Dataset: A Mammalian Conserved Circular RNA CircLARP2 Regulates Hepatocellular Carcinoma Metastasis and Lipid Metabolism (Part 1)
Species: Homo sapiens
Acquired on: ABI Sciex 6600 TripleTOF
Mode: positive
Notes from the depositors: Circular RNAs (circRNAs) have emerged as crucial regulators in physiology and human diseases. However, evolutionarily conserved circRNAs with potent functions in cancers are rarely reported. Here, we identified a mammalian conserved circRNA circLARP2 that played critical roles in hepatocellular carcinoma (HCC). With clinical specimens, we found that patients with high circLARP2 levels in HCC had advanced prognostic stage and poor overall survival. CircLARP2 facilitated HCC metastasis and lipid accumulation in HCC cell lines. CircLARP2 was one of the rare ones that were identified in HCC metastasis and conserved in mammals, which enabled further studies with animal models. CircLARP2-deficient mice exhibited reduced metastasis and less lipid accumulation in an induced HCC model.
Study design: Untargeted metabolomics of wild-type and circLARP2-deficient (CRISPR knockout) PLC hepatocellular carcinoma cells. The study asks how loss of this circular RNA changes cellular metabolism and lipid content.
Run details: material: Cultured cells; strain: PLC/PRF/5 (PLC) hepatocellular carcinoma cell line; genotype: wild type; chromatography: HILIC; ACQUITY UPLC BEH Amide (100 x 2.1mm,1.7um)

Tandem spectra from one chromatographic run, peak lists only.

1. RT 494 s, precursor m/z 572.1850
389.1230	999
104.1030	337
206.0566	298
184.0742	272
287.1659	52
133.0633	35
220.0786	35
287.1850	35
330.0515	35
367.1555	35
387.9265	35
60.0830	17
70.0623	17
86.0961	17

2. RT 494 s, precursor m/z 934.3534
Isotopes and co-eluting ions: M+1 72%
528.1996	999
366.1438	399
367.1448	399
407.1623	399
407.1764	399
204.0785	200
204.0966	200
367.1582	200
528.2157	200
571.0518	200
592.3109	200
772.2878	200
772.3503	200
916.3581	200

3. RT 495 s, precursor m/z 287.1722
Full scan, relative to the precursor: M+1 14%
104.1044	999
60.0798	16
184.0742	12

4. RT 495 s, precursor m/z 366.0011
138.0529	999
126.0564	400
184.0740	400
306.9329	400
306.9600	400
86.0960	200
104.1028	200
112.0589	200
126.0627	200
129.1038	200
136.0886	200
137.0838	200
140.0663	200
144.0709	200

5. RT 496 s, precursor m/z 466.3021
466.3011	999
369.2393	101
185.0801	86
369.2582	77
184.0683	71
351.2378	69
206.0624	62
84.0779	59
104.1042	35
105.1074	35
351.2694	35
368.1465	35
240.1799	24
368.0117	24

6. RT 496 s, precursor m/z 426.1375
184.0740	999
84.0805	46
86.0986	46
122.0685	34
200.9308	34
214.0806	34
58.0709	23
125.0063	23
128.1047	23
216.9873	23
351.2326	23
369.2529	23
56.0467	11
60.0764	11

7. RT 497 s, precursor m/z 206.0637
86.0934	999
71.0727	476
146.9850	226
56.0541	83
67.0168	55
84.0521	55
84.0779	55
104.0985	55
138.0943	55
56.0625	28
58.0623	28
60.0797	28
61.0870	28
70.0623	28

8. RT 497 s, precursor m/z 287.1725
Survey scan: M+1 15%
104.1057	999
60.0808	23

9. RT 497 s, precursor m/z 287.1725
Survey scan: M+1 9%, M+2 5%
104.1071	999
60.0840	17

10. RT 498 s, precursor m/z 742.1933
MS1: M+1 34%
184.0721	999
742.1960	169
104.1042	165
613.1570	154
125.0015	76
86.0973	58
484.1164	58
355.0695	46
367.1496	46
724.2139	46
355.0854	35
466.1161	35
595.1485	35
724.1572	35

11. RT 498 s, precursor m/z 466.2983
466.2981	999
84.0830	89
184.0721	85
351.2404	80
369.2447	78
104.1028	38
104.1114	38
185.0724	38
368.1439	38
105.1074	25
206.0462	25
240.1734	25
254.1339	25
368.0064	25

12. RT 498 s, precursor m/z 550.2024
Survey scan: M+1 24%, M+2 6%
367.1389	999
104.1057	421
184.0721	240
287.1750	18

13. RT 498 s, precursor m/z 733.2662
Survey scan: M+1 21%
367.1362	999
550.1936	668
287.1679	212
733.2725	71
104.1042	53
184.0759	42
470.2482	32
381.1500	21
470.2268	21
550.1442	21
708.1264	21
86.0921	11
184.0587	11
204.0923	11

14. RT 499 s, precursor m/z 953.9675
953.9644	999
367.1335	114
184.0702	40
771.2094	30
368.1493	20
550.1641	20
550.2069	20
895.1777	20
950.9676	20
104.1014	10
185.0706	10
316.1145	10
550.2168	10
551.1929	10

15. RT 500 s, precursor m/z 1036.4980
367.1419	999
1033.2817	999
938.3053	666
104.1043	333
367.1150	333

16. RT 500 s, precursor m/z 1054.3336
367.1446	999
1051.0599	666
184.0704	333
367.1123	333
368.1281	333
996.9954	333
1036.8397	333
1050.9779	333
1051.0234	333
1051.0781	333

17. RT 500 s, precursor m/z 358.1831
184.0723	999
175.1147	92
175.1296	51
86.0961	50
124.9985	33
60.0808	13
60.0569	10
70.0647	10
98.9844	10
127.0382	10

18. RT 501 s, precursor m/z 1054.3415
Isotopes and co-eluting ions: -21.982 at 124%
184.0704	999
367.1311	999
1051.0599	999
368.1199	500
1014.2988	500
1050.9596	500
1051.0234	500

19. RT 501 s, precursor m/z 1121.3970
938.2880	999
938.3225	999
367.1230	500
367.1446	500
938.2622	500
104.1086	250
184.0685	250
184.0818	250
367.1015	250
367.1635	250
1054.2787	250
1054.3425	250
1072.3462	250
1088.8508	250

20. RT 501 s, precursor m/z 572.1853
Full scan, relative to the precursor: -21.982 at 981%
389.1230	999
206.0525	386
104.1058	365
184.0780	118
287.1778	69
86.0948	39
403.1373	39
86.1026	19
220.0661	19
330.0438	19
330.0616	19
403.1147	19
469.1037	19
483.1034	19

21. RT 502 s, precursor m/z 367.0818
184.0742	999
104.1058	183
86.0961	43
125.0001	20

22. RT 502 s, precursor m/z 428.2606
184.0742	999
136.0609	970
245.0458	437
244.0415	193
86.0948	187
104.1015	131
348.0719	94
369.0292	91
70.0670	72
351.0355	71
410.0908	66
177.0297	59
348.0536	59
350.0226	59

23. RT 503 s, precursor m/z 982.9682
184.0683	999
367.1309	782
979.9107	478
104.1000	304
368.1332	304
835.7807	304
836.2642	304
836.2845	304
884.8023	304
979.8359	304
104.1086	174
185.0859	174
204.0944	174
241.0912	174

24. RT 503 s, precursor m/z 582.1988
184.0722	999
250.0866	394
399.1348	317
298.0954	192
136.0641	55
104.1086	26
264.0816	26
86.1000	21
102.0570	21
70.0670	13
125.0000	13
198.1004	13
264.1068	13
264.1113	13

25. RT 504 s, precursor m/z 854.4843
854.4832	999
367.1421	89
184.0705	32
809.4202	32
104.1044	25
184.0838	25
367.1529	25
722.4500	25
722.4689	25
809.4482	25
851.8317	25
86.0988	16
204.0866	16
287.1636	16

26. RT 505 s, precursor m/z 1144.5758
184.0781	999
184.0667	636
367.1260	636
1141.0767	636
104.1015	363
204.0786	363
368.1444	363
757.2065	363
1140.9248	363
1140.9912	363
1141.0292	363

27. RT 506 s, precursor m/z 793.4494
784.8934	999
790.9678	599
184.0703	545
367.1311	527
790.9481	454
784.9642	327
785.3934	327
785.4171	327
683.8790	254
784.4210	254
790.9046	254
791.4580	254
572.1635	200
791.4224	200

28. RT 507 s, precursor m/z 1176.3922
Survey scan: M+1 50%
852.2949	999
1014.3527	908
204.0805	878
528.1865	787
690.2402	787
366.1491	605
367.1339	545
528.2123	545
528.2317	424
852.3400	424
325.0971	333
487.1610	333
184.0666	212
649.2242	212

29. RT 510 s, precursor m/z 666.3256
666.3348	999
660.6520	96
661.0024	84
70.0622	51
136.0623	51
86.0908	34
86.1012	34
184.0625	34
184.0740	34
232.0891	34
430.0391	34
637.3160	34
664.2543	34
72.0784	17

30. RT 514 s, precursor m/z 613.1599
355.0721	999
484.1349	999
70.0611	761
613.1639	761
184.0740	500
211.0259	500
231.0392	500
338.8656	500
44.0458	262
177.0332	262
179.0489	262
186.0659	262
235.0161	262
257.0747	262

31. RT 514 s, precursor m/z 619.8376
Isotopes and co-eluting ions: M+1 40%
619.8350	999
597.2999	60
611.3176	60
70.0646	46
611.3385	46
74.0640	30
86.0960	30
184.0683	30
597.8185	30
120.0785	16
129.1086	16
166.0905	16
186.0832	16
201.1001	16

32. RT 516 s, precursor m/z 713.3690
713.3671	999
184.0682	52
70.0610	35
74.0591	35
101.0698	35
226.1166	35
72.0760	17
84.0417	17
86.0947	17
102.0526	17
129.0957	17
143.1127	17
175.1219	17
185.0724	17

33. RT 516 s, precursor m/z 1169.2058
1169.2042	999
1165.6656	31
1165.7184	31
1165.8384	31
1166.0111	31
184.0701	20
1165.3970	20
1165.5457	20
1165.9487	20
1166.1118	20

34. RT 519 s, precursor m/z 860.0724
860.0736	999
104.0541	64
102.0598	59
86.1026	47
260.1028	47
820.0765	47
820.2012	47
72.0821	35
84.0444	35
129.1054	35
725.9547	35
820.3099	35
820.5756	35
858.0596	35

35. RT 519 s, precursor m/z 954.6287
954.6373	999
951.8909	141
951.9733	31
859.9706	23
952.0167	23
952.0731	23
859.7769	17
859.8717	17
951.7479	17
951.7913	17
952.2378	17

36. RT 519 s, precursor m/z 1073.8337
1073.8278	999
954.8414	29
955.0976	29
1070.7263	29
1070.8643	29
1070.4551	22
1070.6298	22
954.6417	14
954.7285	14
954.7415	14
954.9369	14
955.2018	14
1070.5792	14
1070.7769	14

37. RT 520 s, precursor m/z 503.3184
503.3115	999
100.0805	602
169.1030	402
58.0655	201
70.0693	201
97.0242	201
104.1013	201
184.0777	201
228.1624	201
329.2242	201
375.2198	201
375.2470	201

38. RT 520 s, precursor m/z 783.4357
260.1025	999
260.1161	999
84.0456	666
129.1053	666
40.9580	333
86.0921	333
104.0511	333
149.0638	333
149.0792	333
184.0701	333
243.0784	333
600.3945	333
681.3264	333
686.3644	333

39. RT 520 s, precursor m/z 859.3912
856.7915	999
857.4785	999
820.0597	750
857.6637	750
104.0454	500
129.1037	500
163.0637	500
201.1179	500
260.0980	500
520.2740	500
699.7188	500
772.1691	500
820.2126	500
820.3011	500

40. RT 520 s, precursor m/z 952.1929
952.1893	999
949.5547	141
949.4378	131
949.5244	84
859.6732	70
949.3036	46
859.4713	37
949.5850	37
949.6543	37
937.2410	28
949.7972	28
950.5163	28
950.6419	28
949.3642	27

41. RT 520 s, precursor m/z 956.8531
956.8607	999
952.2803	531
952.5145	531
952.7487	531
952.1893	398
952.4105	398
952.6143	398
952.4885	266
678.3842	133
731.4240	133
850.6122	133
930.9020	133
952.9700	133
953.2953	133

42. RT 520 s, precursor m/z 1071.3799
1068.2255	999
1068.1335	973
952.5275	893
1068.3403	888
1067.8580	714
1068.3816	714
952.1806	536
957.1868	536
1067.9545	536
1068.0096	531
1068.1887	531
1068.2852	531
952.4061	357
952.4408	357

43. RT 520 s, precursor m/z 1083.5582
1071.5854	999
1071.3462	412
1071.4612	330
1071.2083	247
1071.7051	247
1071.2405	165
1071.7418	165
1071.8154	165
1068.2117	82
1068.4368	82
1071.0427	82
1071.5165	82
1071.8339	82
1073.2834	82

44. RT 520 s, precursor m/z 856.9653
817.4381	999
817.2010	945
817.3296	578
817.0685	338
678.3659	330
678.3951	267
856.9642	265
260.1048	263
72.0796	259
104.0540	206
635.6921	176
855.3566	176
678.7209	175
229.1122	141

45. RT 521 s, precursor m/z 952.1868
952.1893	999
949.4291	137
949.5547	67
949.4551	59
949.3469	57
949.6760	47
949.6370	44
949.2126	38
950.4036	24
950.6506	18
949.7886	17
950.5076	17
260.1003	14
934.0902	14

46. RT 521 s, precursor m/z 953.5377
953.5253	999
215.1364	88
260.0980	88
260.1207	88
70.0622	59
84.0778	59
86.0986	59
102.0526	59
110.0759	59
129.0989	59
184.0739	59
443.2551	59
471.2479	59
910.4827	59

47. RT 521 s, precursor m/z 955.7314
955.7439	999
953.1826	102
953.5209	81
260.1116	61
952.4278	61
952.5232	61
952.7357	61
952.9700	61
953.2042	61
953.3040	61
953.5470	61
953.6165	61
84.0817	41
260.1207	41

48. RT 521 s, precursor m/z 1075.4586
955.4008	999
1075.4622	999
955.1923	666
955.5093	666
955.5441	666
955.6396	666
260.1093	333
261.1052	333
952.9916	333
955.2835	333
955.7352	333
955.8525	333
1065.9120	333
1066.3295	333

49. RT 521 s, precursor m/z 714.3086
72.0785	999
104.0527	684
260.1097	676
70.0635	675
102.0528	581
86.0961	524
84.0419	421
682.6301	359
129.1071	276
373.1925	248
201.1262	203
602.3320	203
661.4114	203
682.8945	203

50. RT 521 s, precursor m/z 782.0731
260.1006	999
84.0432	599
129.1055	599
149.0692	599
261.1533	599
56.0510	400
61.0135	400
86.0909	400
102.0514	400
104.0542	400
149.0812	400
229.1210	400
260.1188	400
373.2088	400

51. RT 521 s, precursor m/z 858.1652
260.1188	999
72.0797	662
817.7045	662
129.1087	529
683.1368	529
70.0682	397
86.0922	397
243.0897	397
260.0939	397
373.1979	397
817.4714	397
817.5759	397
817.7969	397
817.8331	397

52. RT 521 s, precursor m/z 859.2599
72.0785	999
260.1143	999
635.7072	999
820.0690	999
820.2018	999
86.0961	666
102.0599	666
104.0513	666
201.1322	666
243.0897	666
260.0984	666
373.1871	666
602.6804	666
678.3669	666

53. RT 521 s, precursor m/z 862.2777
859.8763	999
261.1056	749
859.9752	749
859.4725	500
859.8475	500
860.0782	500
860.2513	500
70.0635	250
86.0961	250
260.1075	250
428.2551	250
679.0332	250
679.3811	250
682.6375	250

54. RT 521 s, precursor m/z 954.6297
954.6292	999
862.0616	26
951.7615	26
951.8482	26
952.0953	26
859.7568	17
859.8516	17
861.9709	17
951.7961	17
951.8872	17
951.9652	17
952.0519	17
953.0928	17

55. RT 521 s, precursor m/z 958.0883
954.9548	999
956.0756	749
954.7377	500
954.8420	500
955.0721	500
955.1893	500
955.9843	500
367.1419	250
945.0365	250
949.0193	250
953.6482	250
953.7480	250
954.1039	250
954.5206	250

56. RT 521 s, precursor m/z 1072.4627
1072.4658	999
954.9636	279
957.8535	279
260.0939	186
955.0764	186
957.7534	186
1068.8793	186
70.0611	93
86.0974	93
225.1312	93
373.1735	93
572.2980	93
781.9868	93
909.5048	93

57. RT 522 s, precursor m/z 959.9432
185.0764	999
373.2007	999
956.9752	999
184.0799	500
682.8908	500
724.7441	500
726.5080	500
726.6065	500
761.5973	500
817.4473	500
817.5558	500
913.6754	500
952.9714	500
953.0582	500

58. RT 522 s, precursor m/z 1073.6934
1073.7041	999
959.9509	145
1070.4879	145
1070.6166	145
1070.7086	145
1070.7269	145
1071.2145	145
367.1338	73
957.0665	73
959.7462	73
959.8638	73
960.0728	73
960.2078	73
960.3079	73

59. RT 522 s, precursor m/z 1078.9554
1078.9689	999
1073.9803	799
1074.0770	599
1074.2106	400
1071.3202	200
1073.3588	200
1073.8099	200
1073.9297	200
1075.5651	200

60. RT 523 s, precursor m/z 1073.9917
1070.7347	999
1070.5922	587
1070.9875	295
1070.8358	245
1070.4727	87
1070.5692	87
1070.7072	87
1071.0198	87
1071.1072	87
